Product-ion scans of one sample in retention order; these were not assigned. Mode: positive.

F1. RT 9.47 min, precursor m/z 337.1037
<m_z>337.1054 335.1717 333.7521 332.9381 322.3181 311.2239 306.8852 304.2932 303.3010 267.1543 252.7759 221.9624 203.0075 155.9637 96.9558</m_z>
<rel_int>100 9 7 4 11 14 11 10 13 5 11 12 13 13 4</rel_int>

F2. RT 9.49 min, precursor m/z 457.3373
<m_z>457.3406 455.3448 455.3271 455.1844 454.9529 454.1806 450.4091 414.2681 413.2681 397.4683 391.3062 387.2968 355.0336 350.8346 346.2293 345.3759 345.2723 345.2186 320.8777 256.9682 242.9262 233.1008 232.9945 226.9400 208.9527 184.8913 176.1554 172.9919 120.9702</m_z>
<rel_int>100 15 19 13 7 7 7 5 7 7 8 12 10 6 11 8 11 24 7 7 7 22 8 12 6 10 4 9 10</rel_int>

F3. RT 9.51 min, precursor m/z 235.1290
<m_z>233.0522 195.1431 189.9839 187.1362</m_z>
<rel_int>100 55 87 15</rel_int>

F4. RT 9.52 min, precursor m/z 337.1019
<m_z>337.1068 333.3134 332.8956 321.3337 320.9093 319.0757 303.3055 267.1487 263.9087 239.1745 216.1483 182.0979 144.9891 130.0931</m_z>
<rel_int>100 7 11 7 14 8 11 10 10 5 12 5 9 5</rel_int>

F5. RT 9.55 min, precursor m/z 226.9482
<m_z>195.1313 160.0594 158.9658 143.9615 142.9899 102.1062 90.9815</m_z>
<rel_int>22 20 100 25 25 21 30</rel_int>

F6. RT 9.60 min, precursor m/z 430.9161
<m_z>430.9104 429.3800 429.3221 428.3938 428.3526 414.3927 411.3717 388.8367 377.4147 366.1477 365.1468 363.9193 362.9259 344.8759 331.2342 329.8447 328.2597 324.3768 324.2191 321.3085 320.8662 312.2824 311.2849 295.9362 294.9374 252.1346 229.1094 228.7691 228.0382 227.1404 227.1044 226.9533 226.8525 192.8417 158.9713 92.9801</m_z>
<rel_int>7 13 27 7 6 7 12 3 6 8 7 8 60 6 7 12 4 8 11 7 10 11 13 15 50 12 4 5 6 8 5 100 10 11 20 10</rel_int>

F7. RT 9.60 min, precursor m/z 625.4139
<m_z>625.4219 623.7779 623.4850 623.4488 623.3754 623.0925 622.9031 622.8289 622.4706 622.4038 622.2187 604.1017 602.4103 589.9744 584.8707 580.7193 570.9048 566.7702 519.9644 514.2977 498.9191 493.3907 474.2950 473.0128 352.8915 310.2213 252.2705 226.9515 200.9516</m_z>
<rel_int>100 17 34 23 16 19 17 15 33 42 21 19 16 15 19 20 15 18 18 17 18 16 22 16 22 19 19 28 16</rel_int>

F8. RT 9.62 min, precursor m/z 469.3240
<m_z>467.8081 467.3679 467.3195 449.2505 381.8542 336.9377 291.2159 265.9618 226.9600 148.0531</m_z>
<rel_int>27 100 37 31 4 22 8 24 24 10</rel_int>

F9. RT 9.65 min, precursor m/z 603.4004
<m_z>603.4069 601.4343 600.9053 600.8662 600.7101 600.3875 595.8224 583.8590 581.0430 580.7151 569.3875 566.9016 563.4192 559.4390 532.3764 482.7315 430.8929 416.2373 402.3181 366.1545 365.1307 318.1794 317.1677 315.1512 263.1303 262.1068 257.0786 228.9583 226.9528 158.9682 82.9160</m_z>
<rel_int>100 61 24 24 27 25 27 21 23 31 24 18 18 37 25 29 25 21 22 27 40 28 24 21 31 21 20 20 48 23 20</rel_int>

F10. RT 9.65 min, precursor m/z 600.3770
<m_z>598.5308 598.4185 598.2638 597.4167 596.9161 585.4086 581.7401 581.0586 580.8763 566.8939 565.4004 555.4540 486.3239 430.9384 430.9085 411.3909 398.8843 395.3781 364.9140 357.8765 347.2076 341.2661 318.1782 317.1782 308.2990 294.9489 283.2654 269.2469 263.1293 255.2294 235.1157 229.0517 227.2089 226.9549</m_z>
<rel_int>44 77 32 33 30 30 55 35 49 33 42 36 36 38 33 32 31 36 32 30 30 36 44 46 46 35 35 38 35 42 35 31 45 100</rel_int>

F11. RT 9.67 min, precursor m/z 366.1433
<m_z>366.1388 364.2643 364.2074 350.0768 288.9854 276.7083 228.9584 227.9516 226.9511 174.1160 169.1878 110.1504</m_z>
<rel_int>100 15 13 11 12 16 12 13 26 15 12 17</rel_int>

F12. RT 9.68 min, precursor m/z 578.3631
<m_z>578.3701 575.4417 528.0870 514.8838 506.9525 455.2695 446.8822 443.9049 442.8688 335.6859 317.1970 309.2959 280.2721 263.1326 235.1372 226.9451 210.9301 209.1158 199.1721 164.9215 113.9467</m_z>
<rel_int>100 66 42 38 27 27 33 31 27 32 30 43 31 32 27 32 46 38 32 94 29</rel_int>

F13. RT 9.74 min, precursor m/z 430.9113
<m_z>429.3250 428.3781 415.2446 387.2142 365.1427 362.9289 320.8560 294.9380 230.9875 229.8183 228.9622 228.0265 227.9503 227.2518 227.1528 226.9535 219.8511 213.0840 161.1393 158.9676 157.0948 122.0865</m_z>
<rel_int>10 9 10 7 12 18 9 11 4 9 12 6 12 4 4 100 10 12 10 21 8 14</rel_int>

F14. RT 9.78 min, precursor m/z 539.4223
<m_z>539.4274 537.8585 537.5984 537.4436 537.3644 537.0965 537.0135 536.6744 536.5800 536.4694 527.5543 524.8287 522.4985 518.2426 495.9376 492.8840 474.7604 471.3839 471.3320 466.4576 432.6945 430.9161 429.3269 407.7160 374.3102 368.8125 337.8467 301.2065 270.9731 268.9325 226.9523 159.1157</m_z>
<rel_int>100 23 8 12 28 15 9 15 8 7 7 8 10 12 5 7 8 12 8 8 9 10 9 9 9 9 8 5 14 9 14 11</rel_int>

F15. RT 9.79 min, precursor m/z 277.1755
<m_z>277.1777 275.1235 147.9048 139.1056</m_z>
<rel_int>100 19 17 27</rel_int>

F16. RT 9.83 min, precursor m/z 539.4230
<m_z>539.4264 537.7889 537.3644 537.2582 537.1844 537.1199 537.0737 536.8431 536.6172 536.4855 536.3867 531.9202 524.5052 522.4970 520.6743 519.0588 518.8820 517.8488 508.9422 504.4851 503.5103 413.3094 403.1636 368.8050 349.0224 347.7074 312.3651 309.1968 294.9460 272.2328 269.2559 267.1567 227.1182 207.1367 200.9505 117.0887</m_z>
<rel_int>100 10 12 8 9 6 8 12 8 11 11 8 10 15 6 6 8 7 13 17 17 10 10 6 8 8 13 11 11 9 8 9 9 9 13 11</rel_int>

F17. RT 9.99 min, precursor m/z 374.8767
<m_z>373.1873 373.1104 372.2971 372.2420 332.9193 313.1505 308.9207 306.8957 304.9075 281.1317 262.8931 262.1192 260.8951 242.9285 238.9025 226.9518 170.7884 137.1084 119.9075</m_z>
<rel_int>48 42 44 42 36 28 27 100 32 35 28 40 19 27 34 63 35 20 32</rel_int>

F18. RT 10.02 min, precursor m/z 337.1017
<m_z>258.6190</m_z>
<rel_int>100</rel_int>

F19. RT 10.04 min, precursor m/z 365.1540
<m_z>338.9205 259.8977 226.9479 158.9631</m_z>
<rel_int>92 55 100 81</rel_int>

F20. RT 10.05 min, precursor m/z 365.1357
<m_z>365.1348 363.1936 341.8398 318.8756 304.3452 292.2424 264.7621 263.2002 244.0990 243.1080 226.9476 218.1772 216.8563 197.8371 158.9692 118.9463</m_z>
<rel_int>100 13 23 24 15 11 8 15 21 18 18 24 15 2 20 19</rel_int>

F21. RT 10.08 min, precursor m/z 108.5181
<m_z>99.5151 78.4100</m_z>
<rel_int>100 46</rel_int>

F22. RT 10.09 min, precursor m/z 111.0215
<m_z>109.0751 108.5187 103.9566 100.5135 99.5127 91.0117 90.5074 89.5047</m_z>
<rel_int>47 45 36 54 100 67 43 51</rel_int>

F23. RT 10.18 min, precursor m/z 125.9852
<m_z>124.0867 123.9647 107.9411 106.9962 97.9934 96.0136 93.9574</m_z>
<rel_int>100 36 29 29 34 35 21</rel_int>

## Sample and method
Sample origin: Homo sapiens
Mass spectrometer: maXis
Preparation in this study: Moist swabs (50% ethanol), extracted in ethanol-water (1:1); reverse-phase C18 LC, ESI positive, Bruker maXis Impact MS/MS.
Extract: ethanol-water (1:1)
Method: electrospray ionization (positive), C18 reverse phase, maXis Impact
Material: skin swab
Clinical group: healthy
Project: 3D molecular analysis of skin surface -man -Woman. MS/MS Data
